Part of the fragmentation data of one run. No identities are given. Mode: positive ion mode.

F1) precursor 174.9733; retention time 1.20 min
```text
116.006	999
107.000	934
146.006	709
137.001	678
97.994	504
174.974	343
147.006	248
125.011	196
156.963	137
138.952	118
134.976	115
158.960	115
157.958	100
117.005	95
```

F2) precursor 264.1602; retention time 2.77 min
```text
264.159	999
202.044	74
244.171	73
176.077	68
184.027	68
241.023	66
195.058	64
210.144	58
222.071	57
138.088	56
203.041	56
239.059	55
246.149	53
183.161	50
```

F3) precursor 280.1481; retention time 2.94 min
```text
280.147	999
278.132	205
119.084	136
160.110	105
244.176	105
177.122	83
219.180	80
237.042	80
269.054	80
93.073	79
189.155	79
262.140	79
244.926	78
109.088	74
```

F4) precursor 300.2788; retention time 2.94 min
```text
300.278	999
280.147	262
209.150	160
282.142	158
195.080	152
140.144	151
298.150	140
281.001	115
143.093	99
263.734	98
281.148	98
265.094	90
283.111	90
216.138	89
```

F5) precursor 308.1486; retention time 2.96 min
```text
308.148	999
164.107	57
292.152	53
147.078	46
290.143	46
306.128	46
306.172	40
280.144	39
262.103	35
300.693	30
199.154	30
261.965	30
202.163	29
245.123	29
```

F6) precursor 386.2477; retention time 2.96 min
```text
386.245	999
308.145	524
280.142	461
188.055	297
370.233	280
170.116	236
126.093	170
384.177	166
281.152	153
131.095	131
384.127	124
309.150	120
252.127	117
282.153	117
```

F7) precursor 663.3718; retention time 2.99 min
```text
599.326	999
598.831	482
599.831	372
445.279	330
431.270	324
293.150	302
600.329	280
296.140	257
405.737	239
130.086	219
517.297	199
284.195	197
405.237	191
517.798	137
```

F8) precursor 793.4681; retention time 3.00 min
```text
793.464	999
442.204	104
152.864	102
256.934	102
383.162	100
551.082	100
333.007	98
382.177	98
393.275	96
736.418	96
742.756	94
587.250	92
477.116	90
299.128	88
```

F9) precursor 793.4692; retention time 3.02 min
```text
793.467	999
441.931	113
384.140	105
423.218	100
548.897	95
205.105	90
168.075	85
210.106	85
468.210	85
383.228	84
620.059	84
396.181	82
332.128	81
605.207	81
```

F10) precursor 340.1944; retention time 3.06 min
```text
340.194	999
324.202	206
322.186	151
125.038	104
184.027	88
338.238	69
110.096	66
114.959	64
260.209	64
173.103	61
109.099	60
160.111	60
200.987	59
255.180	59
```

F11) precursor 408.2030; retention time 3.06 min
```text
408.199	999
244.170	433
390.249	275
391.208	241
406.189	171
406.221	150
372.235	146
391.241	144
392.220	144
374.223	142
149.047	127
105.072	125
311.161	123
358.200	123
```

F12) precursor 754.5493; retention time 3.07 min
```text
693.527	999
369.274	783
337.251	739
370.274	479
694.526	431
496.377	398
695.530	391
341.275	300
737.527	256
408.191	230
338.252	200
754.551	200
497.374	195
736.536	195
```

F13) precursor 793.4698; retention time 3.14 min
```text
793.465	999
789.501	37
400.945	31
690.362	28
529.281	28
345.181	26
579.874	26
470.858	25
581.309	25
726.582	25
369.172	24
182.072	24
449.069	24
693.519	23
```

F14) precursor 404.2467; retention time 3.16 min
```text
404.244	999
100.111	242
388.198	112
330.205	98
366.200	95
356.236	92
401.207	89
314.166	86
151.114	84
260.067	84
304.209	78
317.143	77
216.115	75
238.118	74
```

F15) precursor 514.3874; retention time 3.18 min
```text
514.381	999
114.127	603
512.179	489
512.672	441
511.673	349
369.275	336
115.128	245
387.285	142
160.134	138
275.117	116
331.121	112
511.329	112
184.130	110
264.088	110
```

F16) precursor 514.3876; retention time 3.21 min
```text
514.385	999
114.128	433
511.671	329
512.664	319
512.175	233
115.145	141
270.146	135
369.270	133
245.066	127
383.992	127
414.729	125
492.161	125
512.289	125
416.903	121
```

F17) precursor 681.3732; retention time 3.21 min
```text
681.367	999
678.342	359
100.112	273
352.189	141
233.114	131
423.205	130
606.853	126
446.273	124
678.416	124
679.348	124
490.758	116
516.683	116
353.204	114
389.224	114
```

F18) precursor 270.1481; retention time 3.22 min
```text
270.146	999
227.992	91
232.061	72
247.087	69
155.099	63
238.051	62
186.085	60
101.004	58
145.014	58
211.082	58
201.074	57
192.097	56
125.063	55
123.059	54
```

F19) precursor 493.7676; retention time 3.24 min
```text
493.763	999
134.098	607
148.111	339
491.787	176
433.255	174
149.115	170
316.697	168
225.121	157
357.184	149
281.144	135
260.154	125
383.735	118
211.036	116
432.746	116
```

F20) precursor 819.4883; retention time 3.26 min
```text
819.480	999
188.051	578
205.083	444
787.448	281
154.125	251
496.260	161
260.162	152
464.242	141
292.194	120
233.160	118
148.083	115
439.141	113
326.185	111
497.265	111
```

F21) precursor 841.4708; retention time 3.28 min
```text
841.466	999
480.190	61
708.351	50
632.767	41
791.101	41
581.316	39
191.067	37
569.317	37
649.225	37
373.173	37
420.255	37
474.828	37
652.444	36
712.866	36
```

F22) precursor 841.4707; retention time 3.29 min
```text
841.464	999
681.372	67
581.309	56
130.087	47
515.593	47
114.130	44
772.851	44
475.235	42
699.448	40
762.967	38
347.185	38
433.235	38
347.233	37
267.063	36
```

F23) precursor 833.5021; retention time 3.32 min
```text
833.499	999
148.111	250
801.472	143
205.080	140
226.171	133
496.266	131
464.230	130
650.336	115
628.718	112
188.053	110
260.163	110
774.589	103
527.315	101
642.215	101
```

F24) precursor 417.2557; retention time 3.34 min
```text
417.254	999
148.112	356
188.052	284
401.242	131
170.119	120
138.093	88
154.123	83
247.179	80
205.081	72
385.721	72
133.088	68
401.742	62
186.150	61
275.177	51
```

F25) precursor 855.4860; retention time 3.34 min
```text
855.483	999
648.829	119
723.218	112
749.407	106
782.286	106
560.273	104
769.214	102
313.140	97
146.092	95
226.965	89
370.831	89
696.892	89
279.170	87
818.404	87
```

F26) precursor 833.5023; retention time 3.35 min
```text
833.502	999
148.112	539
205.079	391
801.478	331
154.124	298
188.052	141
496.267	141
497.257	141
149.117	130
177.113	125
802.463	125
491.178	119
583.163	119
656.864	119
```

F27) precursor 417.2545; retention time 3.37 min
```text
417.252	999
148.112	488
170.117	189
188.054	140
401.241	134
138.094	125
275.174	125
352.187	105
338.137	101
149.113	99
205.076	84
337.087	78
280.188	77
357.192	77
```

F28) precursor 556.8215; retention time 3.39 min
```text
556.820	999
496.787	196
555.250	153
435.986	127
548.319	123
547.827	112
131.088	105
313.194	105
345.074	105
476.364	105
531.235	103
535.300	103
410.306	102
528.677	102
```

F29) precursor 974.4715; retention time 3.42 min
```text
974.463	999
225.124	439
910.470	293
912.464	258
911.471	208
180.100	174
969.534	153
675.340	112
632.374	107
130.091	105
970.540	102
490.290	98
239.149	96
971.540	95
```

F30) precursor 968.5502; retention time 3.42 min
```text
968.542	999
910.468	318
225.124	203
964.537	171
911.468	141
239.138	119
965.548	111
801.422	103
534.132	101
145.021	98
903.531	90
406.217	84
480.731	84
953.648	84
```

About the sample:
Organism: Cyanobacteria
Instrument: maXis
Study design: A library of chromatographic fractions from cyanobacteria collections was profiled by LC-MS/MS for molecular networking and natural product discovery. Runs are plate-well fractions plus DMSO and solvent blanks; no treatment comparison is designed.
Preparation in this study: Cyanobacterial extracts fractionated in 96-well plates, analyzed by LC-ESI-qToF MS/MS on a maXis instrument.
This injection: method: LC-ESI-qToF MS/MS, maXis
Study: Cyanobacteria
